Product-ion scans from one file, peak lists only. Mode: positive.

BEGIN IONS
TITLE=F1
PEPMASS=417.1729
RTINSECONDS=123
417.173 100
END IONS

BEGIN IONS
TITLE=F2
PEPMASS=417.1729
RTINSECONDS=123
417.116 5
417.173 100
END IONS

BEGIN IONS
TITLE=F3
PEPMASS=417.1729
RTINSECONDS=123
92.029 20
417.173 100
END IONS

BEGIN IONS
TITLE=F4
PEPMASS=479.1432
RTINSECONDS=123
217.073 6
256.080 51
295.087 44
296.086 5
317.138 5
334.094 6
402.176 4
412.218 100
413.221 22
414.223 3
417.173 44
418.176 9
479.143 9
END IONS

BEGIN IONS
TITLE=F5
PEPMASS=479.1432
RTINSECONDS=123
237.029 34
303.052 41
319.107 32
433.138 100
END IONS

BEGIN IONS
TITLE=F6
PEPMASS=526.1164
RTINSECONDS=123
217.073 6
256.080 51
295.087 44
296.086 5
317.138 5
334.094 6
402.176 4
412.218 100
413.221 22
414.223 3
417.173 44
418.176 9
479.143 9
526.117 10
END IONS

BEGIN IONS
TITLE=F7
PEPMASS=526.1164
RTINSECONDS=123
92.028 29
137.059 33
317.138 100
END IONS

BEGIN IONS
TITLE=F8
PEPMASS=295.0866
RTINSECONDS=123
55.055 31
79.022 6
83.086 21
92.028 6
115.039 5
201.007 6
217.073 100
219.017 9
231.018 5
237.028 5
249.028 21
256.079 5
267.038 6
291.038 23
END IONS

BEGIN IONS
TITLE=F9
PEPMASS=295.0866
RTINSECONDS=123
55.055 25
79.022 18
83.086 21
92.028 19
217.073 100
249.028 21
256.078 13
291.038 23
END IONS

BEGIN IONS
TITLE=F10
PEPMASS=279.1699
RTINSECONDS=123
176.008 100
177.006 19
183.995 8
191.977 12
204.000 11
219.010 18
219.972 14
221.005 8
223.943 12
240.987 78
247.004 13
256.959 68
273.962 33
275.958 8
END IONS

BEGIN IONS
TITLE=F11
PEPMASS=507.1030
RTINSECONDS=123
507.103 100
END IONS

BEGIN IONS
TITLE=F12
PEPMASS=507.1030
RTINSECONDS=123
79.022 51
387.096 80
447.097 100
END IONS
